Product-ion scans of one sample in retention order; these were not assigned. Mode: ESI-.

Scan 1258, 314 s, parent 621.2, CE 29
mz:
537.2, 579.1, 551.2, 561.0, 519.2, 533.1
INTENSITY:
999, 223, 211, 114, 78, 41

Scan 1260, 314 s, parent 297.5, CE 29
mz:
279.1, 168.9, 280.2, 252.3, 170.0, 295.2, 278.1, 183.0, 199.1
INTENSITY:
999, 393, 197, 66, 40, 36, 33, 32, 32

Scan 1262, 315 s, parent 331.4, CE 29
mz:
313.2, 331.3, 314.2
INTENSITY:
999, 289, 227

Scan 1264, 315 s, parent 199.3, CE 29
mz:
199.1, 181.0, 183.1, 182.0
INTENSITY:
999, 57, 18, 9

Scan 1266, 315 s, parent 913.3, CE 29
mz:
657.1, 379.1, 635.2, 397.2, 653.4, 675.2, 277.3, 415.3, 304.9, 255.3, 286.9, 301.1, 361.1
INTENSITY:
999, 991, 969, 581, 335, 313, 216, 99, 58, 52, 49, 47, 39

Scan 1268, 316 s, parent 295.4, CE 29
mz:
251.1, 155.0, 277.1, 150.9, 252.1, 185.1, 125.0, 139.0, 141.1, 259.1, 278.2, 235.0, 137.0, 156.0, 171.0, 166.9, 197.0, 153.0
INTENSITY:
999, 584, 411, 241, 186, 168, 141, 121, 110, 80, 79, 77, 51, 48, 46, 34, 32, 31

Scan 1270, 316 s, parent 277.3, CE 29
mz:
233.2, 234.2
INTENSITY:
999, 147

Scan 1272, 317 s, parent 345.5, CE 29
mz:
313.3, 331.4, 314.3, 332.4
INTENSITY:
999, 314, 221, 79

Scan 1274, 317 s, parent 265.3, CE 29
mz:
96.7, 265.1
INTENSITY:
999, 39

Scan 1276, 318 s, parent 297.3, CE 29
mz:
297.1, 182.9, 157.0, 279.2, 184.0, 278.4, 252.1, 198.0, 253.2, 280.3, 233.1, 166.0, 211.9, 196.9, 164.9, 225.0
INTENSITY:
999, 689, 211, 196, 111, 86, 71, 63, 48, 41, 36, 34, 30, 26, 23, 21

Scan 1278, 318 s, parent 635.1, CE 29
mz:
551.1, 593.1, 533.0, 575.0
INTENSITY:
999, 87, 39, 37

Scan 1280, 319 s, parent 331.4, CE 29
mz:
313.3, 331.2, 314.2
INTENSITY:
999, 292, 239

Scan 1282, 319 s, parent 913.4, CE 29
mz:
657.2, 379.2, 635.3, 397.3, 653.2, 675.3, 277.2, 634.7, 415.2, 287.2, 361.2, 305.1, 255.4, 565.3, 652.6, 543.3
INTENSITY:
999, 960, 831, 563, 309, 300, 245, 115, 82, 56, 50, 49, 47, 41, 33, 31

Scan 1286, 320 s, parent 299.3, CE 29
mz:
280.2, 172.0, 171.0, 281.3, 253.3, 282.3, 297.2, 254.1, 296.2, 157.1, 255.1, 299.3, 155.1, 172.9, 279.4, 155.9, 271.3, 180.0, 262.0, 141.1, 112.8, 283.2
INTENSITY:
999, 448, 431, 328, 226, 112, 99, 89, 88, 86, 80, 65, 61, 50, 49, 43, 41, 38, 36, 35, 34, 33

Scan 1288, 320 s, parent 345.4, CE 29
mz:
313.3, 331.3, 314.3, 332.4
INTENSITY:
999, 341, 239, 92

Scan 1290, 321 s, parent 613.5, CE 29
mz:
499.4, 375.3, 485.5, 500.5, 255.3, 471.3, 486.4, 261.1, 247.2, 457.4, 376.4, 537.3, 243.2, 581.3, 538.3
INTENSITY:
999, 585, 366, 215, 160, 99, 95, 86, 86, 66, 65, 56, 46, 35, 30

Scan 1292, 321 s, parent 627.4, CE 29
mz:
389.2, 485.4, 499.4, 471.4, 390.4, 255.3, 247.1, 609.6, 610.8, 500.5, 486.5, 233.1, 261.1, 371.3, 457.2
INTENSITY:
999, 216, 196, 150, 135, 98, 66, 56, 55, 47, 45, 38, 36, 33, 32

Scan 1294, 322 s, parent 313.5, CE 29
mz:
313.2, 296.3, 194.0, 184.9, 295.2, 183.9, 182.8, 185.8, 269.2, 255.0, 294.3, 267.3, 96.9, 199.9, 247.1, 170.9, 198.9
INTENSITY:
999, 580, 511, 373, 259, 211, 144, 78, 76, 40, 39, 37, 37, 35, 35, 32, 31

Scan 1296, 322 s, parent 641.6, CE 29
mz:
403.3, 485.3, 404.3, 499.4, 471.4, 255.2, 247.0, 486.4, 261.1, 500.5, 385.2
INTENSITY:
999, 246, 146, 129, 104, 72, 65, 58, 41, 36, 31

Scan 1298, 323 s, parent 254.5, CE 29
mz:
254.4, 234.3, 233.4, 235.4
INTENSITY:
999, 222, 47, 36

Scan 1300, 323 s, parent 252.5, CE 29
mz:
252.5, 233.4, 232.4, 231.7, 234.7
INTENSITY:
999, 988, 128, 78, 74

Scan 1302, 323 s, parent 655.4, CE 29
mz:
417.2, 499.3, 485.4, 418.3, 255.2, 500.3, 261.0, 486.5, 247.0, 187.0, 399.2
INTENSITY:
999, 246, 243, 174, 87, 61, 60, 58, 53, 38, 33

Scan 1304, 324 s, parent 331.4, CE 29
mz:
313.3, 331.3, 314.3
INTENSITY:
999, 308, 253

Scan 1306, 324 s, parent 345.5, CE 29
mz:
313.3, 331.3, 314.3, 332.3
INTENSITY:
999, 311, 217, 83

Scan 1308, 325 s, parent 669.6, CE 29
mz:
431.3, 499.4, 432.3, 500.4, 255.3, 261.1, 243.1, 413.4, 187.1
INTENSITY:
999, 511, 221, 147, 94, 83, 44, 38, 32

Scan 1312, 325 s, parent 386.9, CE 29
mz:
325.2, 371.2, 343.4, 372.3, 369.4, 368.4
INTENSITY:
999, 136, 84, 49, 49, 33

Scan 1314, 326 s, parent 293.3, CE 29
mz:
96.7, 236.0, 221.2, 249.1, 293.3
INTENSITY:
999, 275, 90, 64, 34

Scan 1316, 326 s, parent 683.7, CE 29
mz:
445.3, 446.3, 499.4, 513.4, 485.4, 527.5, 255.2, 526.7, 512.5, 215.1, 417.3, 418.4, 500.5, 261.2, 275.2, 514.5, 528.5, 486.5, 201.1, 427.2, 289.1, 247.1
INTENSITY:
999, 201, 153, 150, 139, 124, 93, 87, 78, 60, 55, 53, 44, 41, 40, 39, 38, 36, 35, 34, 33, 31

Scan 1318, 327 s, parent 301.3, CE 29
mz:
254.3, 168.8, 255.2, 213.2, 257.3, 269.0, 282.2, 283.2, 286.1, 284.0, 301.4, 258.3, 273.3, 214.3, 272.2, 241.1, 256.6, 240.1, 238.1, 228.5, 265.0, 242.3
INTENSITY:
999, 698, 569, 542, 530, 372, 320, 249, 242, 229, 204, 178, 175, 158, 135, 113, 105, 94, 91, 73, 64, 64

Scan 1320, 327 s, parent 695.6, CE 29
mz:
525.4, 431.4, 281.1, 526.5, 261.2, 432.4, 243.1, 413.3, 633.4, 677.4, 499.3, 457.3, 282.2, 539.6, 225.1
INTENSITY:
999, 712, 236, 225, 187, 137, 92, 80, 50, 48, 48, 47, 46, 35, 32

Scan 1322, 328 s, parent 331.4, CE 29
mz:
313.3, 331.3, 314.3
INTENSITY:
999, 297, 236

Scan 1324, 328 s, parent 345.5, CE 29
mz:
313.3, 331.3, 314.2, 332.3
INTENSITY:
999, 322, 238, 90

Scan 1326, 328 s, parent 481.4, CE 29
mz:
409.3, 244.9, 410.4, 253.3, 152.9, 425.3
INTENSITY:
999, 268, 121, 75, 46, 30

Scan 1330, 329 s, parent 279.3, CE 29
mz:
261.1, 262.1, 276.0, 259.1, 279.2, 234.2
INTENSITY:
999, 233, 53, 46, 34, 33

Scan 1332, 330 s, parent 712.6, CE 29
mz:
532.5, 550.6, 533.6, 551.5, 271.1, 473.4
INTENSITY:
999, 502, 242, 131, 91, 46

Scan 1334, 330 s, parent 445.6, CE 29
mz:
313.2, 415.4, 314.2, 331.2, 427.4, 416.4, 191.0, 295.2, 428.5, 332.3
INTENSITY:
999, 397, 227, 222, 147, 129, 127, 55, 55, 46

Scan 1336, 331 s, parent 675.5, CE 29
mz:
397.1, 415.1, 305.2, 235.1, 287.0
INTENSITY:
999, 309, 61, 60, 41

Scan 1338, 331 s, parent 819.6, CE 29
mz:
537.3, 563.4, 538.3, 564.4
INTENSITY:
999, 701, 223, 193

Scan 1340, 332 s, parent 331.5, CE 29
mz:
313.3, 331.3, 314.3
INTENSITY:
999, 295, 228

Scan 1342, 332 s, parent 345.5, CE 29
mz:
313.3, 331.4, 314.3, 332.4
INTENSITY:
999, 315, 220, 82

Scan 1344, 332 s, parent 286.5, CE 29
mz:
239.2, 266.3, 286.4, 269.2, 265.3, 149.0, 267.2, 240.2, 245.2, 205.0, 243.1, 217.3, 151.0, 271.1
INTENSITY:
999, 415, 355, 210, 175, 144, 140, 85, 79, 65, 61, 56, 44, 41

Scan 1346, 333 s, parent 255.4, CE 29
mz:
255.1, 237.1, 238.4
INTENSITY:
999, 85, 17

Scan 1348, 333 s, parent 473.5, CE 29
mz:
473.4, 458.4, 205.0, 457.5, 459.4, 267.2, 206.1, 443.4, 444.4, 268.2, 416.3
INTENSITY:
999, 148, 135, 135, 43, 33, 29, 21, 14, 8, 7

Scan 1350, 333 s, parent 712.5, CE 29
mz:
532.5, 550.6, 533.7, 271.2, 551.6
INTENSITY:
999, 492, 178, 91, 90

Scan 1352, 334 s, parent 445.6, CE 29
mz:
313.2, 415.4, 314.3, 331.3, 427.4, 416.4, 191.0, 295.2, 428.5, 332.3
INTENSITY:
999, 381, 207, 205, 137, 130, 120, 58, 56, 49

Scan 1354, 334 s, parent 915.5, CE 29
mz:
635.3, 379.0, 659.3, 397.2, 653.3, 279.3, 677.4, 658.6, 657.2, 415.1, 676.7, 287.0, 543.4, 675.2, 305.2, 361.1
INTENSITY:
999, 951, 702, 657, 349, 309, 223, 102, 96, 77, 65, 46, 39, 36, 34, 31

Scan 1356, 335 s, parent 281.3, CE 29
mz:
281.1, 263.1, 264.2, 237.3, 236.2, 212.0, 251.1, 264.9, 266.2, 190.7
INTENSITY:
999, 549, 98, 67, 42, 26, 24, 23, 19, 19

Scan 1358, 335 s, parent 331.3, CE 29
mz:
313.4, 331.3, 314.3
INTENSITY:
999, 288, 189

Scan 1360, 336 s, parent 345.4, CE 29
mz:
313.2, 331.3, 314.2, 332.3
INTENSITY:
999, 333, 237, 95

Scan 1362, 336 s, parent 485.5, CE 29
mz:
255.2, 247.1, 229.1, 173.1, 256.2, 248.1, 230.2
INTENSITY:
999, 737, 415, 125, 123, 69, 40

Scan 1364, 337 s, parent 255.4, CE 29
mz:
255.3, 237.3, 211.2, 238.3, 234.4, 228.0, 209.8, 236.1, 227.0, 226.1, 183.1, 193.0, 216.1, 198.1, 224.1, 222.8
INTENSITY:
999, 141, 24, 18, 17, 16, 16, 14, 12, 9, 9, 9, 7, 6, 6, 5

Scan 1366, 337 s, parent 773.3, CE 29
mz:
277.2, 641.7, 513.2
INTENSITY:
999, 171, 90

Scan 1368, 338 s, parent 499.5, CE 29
mz:
255.3, 261.1, 242.9, 187.1, 256.3, 262.0, 244.1, 169.0
INTENSITY:
999, 810, 468, 186, 104, 61, 49, 39

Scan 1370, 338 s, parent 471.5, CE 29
mz:
255.2, 233.0, 215.0, 256.3, 158.8, 140.9, 234.0
INTENSITY:
999, 670, 284, 109, 82, 63, 61

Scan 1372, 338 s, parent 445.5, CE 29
mz:
313.3, 415.3, 331.2, 314.2, 416.4, 427.5, 191.0, 428.4, 332.3, 295.2
INTENSITY:
999, 375, 225, 206, 134, 134, 130, 60, 53, 52

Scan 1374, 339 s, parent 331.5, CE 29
mz:
313.3, 331.4, 314.3
INTENSITY:
999, 288, 225

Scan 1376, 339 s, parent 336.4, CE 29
mz:
317.3, 319.3, 315.4, 318.5, 292.3, 307.2, 291.5, 295.3, 320.3, 280.3, 289.1, 259.4, 304.4, 333.4, 183.0, 194.3, 223.2, 305.0, 235.1, 301.3, 273.1, 263.4
INTENSITY:
999, 969, 498, 354, 197, 190, 151, 120, 98, 90, 88, 87, 78, 74, 56, 54, 49, 46, 45, 42, 37, 35

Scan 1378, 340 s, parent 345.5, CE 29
mz:
313.3, 331.4, 314.3, 332.4
INTENSITY:
999, 332, 230, 79

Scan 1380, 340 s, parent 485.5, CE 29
mz:
255.2, 247.1, 229.0, 173.0, 256.2, 248.0
INTENSITY:
999, 669, 370, 104, 93, 44

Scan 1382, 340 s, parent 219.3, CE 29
mz:
219.1, 161.9, 133.0, 147.9, 133.9, 147.1, 176.0, 161.0, 149.0, 163.0, 134.9, 190.1, 205.2, 175.0, 204.1, 177.0, 189.4, 203.3, 191.2
INTENSITY:
999, 287, 250, 242, 191, 92, 87, 75, 55, 49, 45, 35, 34, 27, 17, 16, 13, 11, 9

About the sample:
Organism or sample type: Nicotiana tabacum
Material: leaf
Strain: White Burley
Method: LC-MS negative ion mode, Thermo LTQ
Project: M-CMV infected Nicotiana tabacum
